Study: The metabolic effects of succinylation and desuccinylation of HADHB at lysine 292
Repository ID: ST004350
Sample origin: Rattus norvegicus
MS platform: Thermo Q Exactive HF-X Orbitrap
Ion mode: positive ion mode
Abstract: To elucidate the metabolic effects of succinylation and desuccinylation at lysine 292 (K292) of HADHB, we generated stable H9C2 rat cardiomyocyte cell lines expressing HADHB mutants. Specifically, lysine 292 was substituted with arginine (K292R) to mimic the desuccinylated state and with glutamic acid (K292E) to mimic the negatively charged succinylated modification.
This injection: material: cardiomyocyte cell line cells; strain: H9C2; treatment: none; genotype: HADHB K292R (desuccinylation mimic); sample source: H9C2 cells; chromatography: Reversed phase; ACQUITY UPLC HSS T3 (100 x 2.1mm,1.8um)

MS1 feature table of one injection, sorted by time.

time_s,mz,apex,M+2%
8,106.5394,6.6e5,-
9,109.9791,7.6e5,-
12,352.1232,6.5e5,-
13,153.0345,5.0e5,-
13,137.9877,5.0e5,-
14,88.5096,5.5e5,-
15,307.0827,6.6e5,-
15,163.1120,5.3e5,-
16,357.2605,7.9e5,-
16,168.1234,7.3e5,-
16,156.0421,6.3e5,-
18,75.0563,5.8e5,-
18,101.0715,1.4e6,-
18,218.1107,5.8e5,-
18,154.1306,5.0e5,-
19,85.0765,2.4e6,-
19,111.5187,6.2e5,-
19,126.0219,5.1e5,-
20,125.5295,7.2e5,-
20,137.0250,5.7e5,-
20,193.1588,5.5e5,-
20,145.0968,5.1e5,-
21,106.5394,5.7e5,-
23,380.3091,5.1e5,-
24,82.0229,6.0e5,-
25,538.1629,5.7e5,-
25,145.0354,5.0e5,-
26,115.0504,9.2e5,-
26,385.3466,5.4e5,-
27,253.2154,5.2e5,-
28,249.1852,6.4e5,-
28,125.0713,5.6e5,-
28,228.2323,5.2e5,-
29,159.1018,5.3e5,-
29,156.1385,5.1e5,-
30,503.1050,5.9e5,-
30,139.0503,5.7e5,-
32,84.0449,5.2e6,-
33,156.0655,6.1e5,-
33,131.0702,5.5e5,-
33,352.1232,6.5e5,-
33,143.0815,5.8e5,-
34,240.0110,9.8e5,-
34,98.9808,5.3e5,-
35,202.0558,6.7e6,-
35,183.0619,6.5e6,-
35,144.0324,5.3e6,-
35,206.0776,4.4e6,-
35,103.0506,4.3e6,-
35,98.5508,3.5e6,-
35,124.5478,3.4e6,-
35,222.0012,3.2e6,-
35,160.0453,3.1e6,-
35,119.0191,3.1e6,-
35,197.0780,3.0e6,-
35,138.0273,2.7e6,-
35,203.0072,2.2e6,-
35,89.5454,2.1e6,-
35,185.0583,1.5e6,-
35,83.0151,1.4e6,-
35,215.9932,1.3e6,-
35,263.0274,1.3e6,-
35,84.0120,1.2e6,-
35,101.0089,9.7e5,-
35,134.0812,9.6e5,-
35,132.0772,9.1e5,-
35,143.0194,9.1e5,-
35,297.9861,8.6e5,-
35,113.0397,8.0e5,-
35,244.0669,6.5e5,-
35,75.0576,5.8e5,-
35,146.0528,5.5e5,-
35,114.0737,5.0e5,-
36,164.0666,8.9e6,-
36,82.0145,8.7e6,-
36,89.1080,6.0e6,-
36,91.5429,3.5e6,-
36,118.0350,2.9e6,-
36,377.6763,2.2e6,-
36,306.1372,2.2e6,-
36,458.7038,2.1e6,-
36,95.5460,2.0e6,-
36,161.0298,1.9e6,-
36,103.5429,1.3e6,-
36,134.0453,9.6e5,-
36,117.5402,9.4e5,-
36,103.5481,8.7e5,-
36,163.1250,7.1e5,-
36,140.0680,7.1e6,-
36,229.0988,2.3e6,-
37,360.9567,4.4e6,-
37,156.0767,3.7e6,-
37,330.0092,3.1e6,-
38,411.0108,7.2e6,-
38,302.1443,5.0e6,-
38,135.0027,4.3e6,-
38,299.0091,4.0e6,-
38,156.0422,3.6e6,-
38,112.1125,3.3e6,-
39,348.9907,5.4e6,-
39,129.1387,5.1e6,-
39,206.0276,4.0e6,-
39,165.0136,3.6e6,-
39,191.0765,2.7e6,-
39,228.1290,2.4e6,-
39,269.2087,2.2e6,-
39,966.0276,8.3e6,-
39,575.0122,8.0e6,-
39,125.0210,7.3e6,-
39,75.4443,5.9e6,-
39,500.9922,4.3e6,-
39,87.7485,4.1e6,-
39,108.2485,4.0e6,-
39,128.7484,3.8e6,-
39,130.0863,3.5e6,-
39,418.9893,3.2e6,-
39,87.7516,2.7e6,-
39,149.2488,2.5e6,-
39,283.0139,2.5e6,-
39,181.0834,2.1e6,-
39,168.1470,2.0e6,-
39,132.9872,1.9e6,-
40,254.9828,7.6e6,-
40,129.0523,4.8e6,-
40,300.9461,4.1e6,-
40,336.9857,2.5e6,-
40,237.1464,2.1e6,-
40,352.9839,1.8e6,-
40,251.1262,1.6e6,-
40,201.0737,1.3e6,-
41,357.2605,5.3e6,-
41,239.0896,3.8e6,-
41,195.0999,3.6e6,-
41,191.1043,2.2e6,-
41,309.2039,1.8e6,-
42,572.9696,6.4e6,-
42,467.1034,4.4e6,-
42,124.9377,3.9e6,-
42,166.9342,2.6e6,-
42,541.1235,2.0e6,-
42,422.7863,8.8e6,-
42,424.7817,8.3e6,-
42,466.9192,8.2e6,-
42,344.8451,7.8e6,-
42,246.8682,7.2e6,-
42,284.9063,5.6e6,-
42,111.0532,2.8e6,-
42,178.0086,2.1e6,-
43,238.8634,6.6e6,-
43,714.5796,4.2e6,-
43,658.6156,3.9e6,-
43,207.9723,2.5e6,-
44,296.8217,8.6e6,-
44,352.8011,8.1e6,-
44,410.7579,7.3e6,-
44,298.8189,6.9e6,-
44,634.5894,5.8e6,-
44,114.8935,5.4e6,-
44,354.7780,5.2e6,-
44,532.6496,5.2e6,-
44,414.7341,5.0e6,-
44,228.0367,4.9e6,-
44,576.6297,4.7e6,-
44,178.9247,4.6e6,-
44,806.4806,4.6e6,-
44,764.4889,3.7e6,-
44,750.5070,3.5e6,-
44,285.9965,3.1e6,-
44,358.7730,2.7e6,-
45,142.9006,8.7e6,-
45,154.8804,8.2e6,-
45,690.5521,6.9e6,-
45,530.6513,6.2e6,-
45,356.7742,6.0e6,-
45,216.8336,5.8e6,-
45,156.8772,5.8e6,-
45,706.5263,4.9e6,-
45,444.6720,4.4e6,-
45,179.9335,4.0e6,-
45,285.9031,3.9e6,-
45,704.5351,3.8e6,-
45,288.7686,3.5e6,-
45,343.8619,3.3e6,-
45,334.7480,3.2e6,-
45,650.5645,3.1e6,-
45,276.7884,2.9e6,-
45,534.6487,2.7e6,-
45,387.8822,2.6e6,-
45,345.8590,2.6e6,-
45,120.0036,2.5e6,-
45,240.8594,2.4e6,-
45,592.6071,2.4e6,-
45,578.6273,1.5e6,-
45,207.0140,1.4e6,-
45,214.0061,8.9e6,-
45,136.0483,8.5e6,-
45,506.6252,8.2e6,-
45,446.6720,8.2e6,-
45,271.9657,7.8e6,-
45,550.6108,7.1e6,-
45,328.7561,7.1e6,-
45,472.6955,7.1e6,-
45,277.0623,7.0e6,-
45,504.6290,6.4e6,-
45,280.0927,6.3e6,-
45,386.7143,6.3e6,-
45,604.5701,5.9e6,-
45,564.5834,5.0e6,-
45,450.6661,4.7e6,-
45,474.6909,4.6e6,-
45,508.6240,4.6e6,-
45,518.6724,4.6e6,-
45,227.9442,4.5e6,-
45,392.7068,4.5e6,-
45,264.0145,4.3e6,-
45,588.6129,4.2e6,-
45,329.9233,4.2e6,-
45,664.5261,4.2e6,-
45,265.1120,4.0e6,-
45,470.6944,4.0e6,-
45,341.0285,4.0e6,-
45,460.7163,3.9e6,-
45,780.4490,3.8e6,-
45,624.5355,3.6e6,-
45,378.7299,3.0e6,-
45,448.7160,3.0e6,-
45,389.8789,2.9e6,-
45,398.9875,2.9e6,-
45,798.4126,2.9e6,-
45,248.9994,2.9e6,-
45,445.8418,2.8e6,-
45,287.9009,2.8e6,-
45,416.7335,2.8e6,-
45,636.5873,2.7e6,-
45,273.9628,2.7e6,-
45,922.3925,2.6e6,-
45,202.8566,2.6e6,-
45,568.5773,2.5e6,-
45,502.6328,2.5e6,-
45,447.8391,2.5e6,-
45,299.0436,2.4e6,-
45,458.9430,2.4e6,-
45,331.9201,2.4e6,-
45,140.0681,2.2e6,-
45,694.5445,2.2e6,-
45,403.8175,2.1e6,-
45,400.9842,2.0e6,-
45,185.9604,2.0e6,-
45,456.9442,2.0e6,-
45,310.9990,1.8e6,-
45,100.9174,1.7e6,-
46,448.6692,8.8e6,-
46,318.7747,8.6e6,-
46,274.8387,8.5e6,-
46,608.5640,7.6e6,-
46,436.7374,7.2e6,-
46,432.7425,6.8e6,-
46,378.7778,6.7e6,-
46,276.8358,6.3e6,-
46,472.6928,6.2e6,-
46,170.0422,5.4e6,-
46,334.7940,5.2e6,-
46,165.1310,5.0e6,-
46,562.5857,4.9e6,-
46,202.9032,4.9e6,-
46,552.6062,4.8e6,-
46,486.6563,4.7e6,-
46,436.7794,4.7e6,-
46,566.5819,4.6e6,-
46,494.6480,4.5e6,-
46,332.7970,4.1e6,-
46,392.7522,4.0e6,-
46,666.5265,4.0e6,-
46,436.6886,3.8e6,-
46,782.4417,3.8e6,-
46,622.5410,3.8e6,-
46,412.7379,3.7e6,-
46,262.8603,3.6e6,-
46,450.7117,3.5e6,-
46,844.4405,3.4e6,-
46,662.5316,3.3e6,-
46,249.9831,3.3e6,-
46,610.5611,3.1e6,-
46,390.7560,3.0e6,-
46,620.5427,2.7e6,-
46,216.8811,2.6e6,-
46,452.7091,2.4e6,-
46,626.5348,2.3e6,-
46,221.9879,2.1e6,-
46,438.7326,1.9e6,-
46,229.9411,1.8e6,-
46,336.7921,1.6e6,-
47,133.0743,6.9e6,-
47,136.0754,6.3e6,-
47,320.8195,4.6e6,-
47,333.9642,4.4e6,-
47,322.8623,4.3e6,-
47,496.7398,4.2e6,-
47,156.0766,3.7e6,-
47,492.6953,2.8e6,-
47,574.6805,2.7e6,-
47,391.9235,2.4e6,-
47,244.0796,2.3e6,-
47,679.1067,2.1e6,-
47,358.8207,2.1e6,-
47,175.1189,2.1e6,-
47,150.0141,2.1e6,-
47,534.6951,1.9e6,-
47,592.6535,1.7e6,-
48,138.0525,8.2e6,-
48,122.0967,5.9e6,-
48,320.9638,4.8e6,-
48,613.1593,4.6e6,-
48,217.0684,4.1e6,-
48,482.7428,4.0e6,-
48,635.1427,3.6e6,-
48,255.0003,3.4e6,-
48,245.0162,2.7e6,-
48,132.9871,2.7e6,-
48,657.1235,2.6e6,-
48,185.9899,2.6e6,-
48,493.9935,2.1e6,-
48,162.0504,4.3e6,-
48,176.0664,3.8e6,-
48,160.0345,3.0e6,-
48,182.9019,2.3e6,-
48,541.1167,2.2e6,-
48,176.0411,2.1e6,-
49,183.1101,8.2e6,-
49,123.9719,7.6e6,-
49,173.0785,6.3e6,-
49,214.0243,5.1e6,-
49,217.1055,4.9e6,-
49,246.8682,2.2e6,-
49,318.8879,1.9e6,-
49,144.9524,1.7e6,-
49,134.0191,1.6e6,-
50,120.9664,7.4e6,-
50,304.8907,7.0e6,-
50,304.9104,6.3e6,-
50,260.9284,6.3e6,-
50,396.7853,6.3e6,-
50,224.9517,6.0e6,-
50,420.8274,5.4e6,-
50,360.8719,5.3e6,-
50,362.8702,4.9e6,-
50,418.8287,4.7e6,-
50,478.7840,4.7e6,-
50,326.9572,4.5e6,-
50,202.9697,3.8e6,-
50,536.7418,3.1e6,-
50,384.9165,3.1e6,-
50,178.9247,2.9e6,-
50,476.7890,2.8e6,-
50,362.8475,2.8e6,-
50,306.8890,2.5e6,-
50,299.0094,2.4e6,-
50,328.9370,2.4e6,-
50,262.9244,2.3e6,-
50,538.7060,2.0e6,-
50,560.7845,2.0e6,-
50,171.0635,1.9e6,-
50,510.7069,1.8e6,-
50,402.7555,1.6e6,-
50,468.7178,1.4e6,-
50,150.9771,1.2e6,-
51,246.9330,8.8e6,-
51,79.9904,6.2e6,-
51,452.7415,4.0e6,-
51,576.6820,3.9e6,-
51,656.6156,3.8e6,-
51,158.1655,3.1e6,-
51,600.6550,3.0e6,-
51,274.9641,2.8e6,-
51,716.5698,2.7e6,-
51,217.0068,2.6e6,-
51,192.9615,2.5e6,-
51,594.6969,2.5e6,-
51,596.6620,2.1e6,-
51,310.8750,2.0e6,-
51,672.5995,1.6e6,-
51,614.6361,1.6e6,-
51,205.9563,1.5e6,-
51,638.6785,1.2e6,-
51,75.0447,7.2e6,-
51,628.6029,2.3e6,-
51,541.1235,2.0e6,-
51,261.1304,1.8e6,-
51,462.7594,1.6e6,-
51,484.7450,1.4e6,-
51,171.0996,1.4e6,-
51,413.2666,9.7e5,-
52,518.7206,4.6e6,-
52,350.9867,4.0e6,-
52,578.6721,2.7e6,-
52,438.7779,2.5e6,-
52,748.5063,2.5e6,-
52,284.9068,2.2e6,-
52,462.8043,1.9e6,-
52,308.8782,1.7e6,-
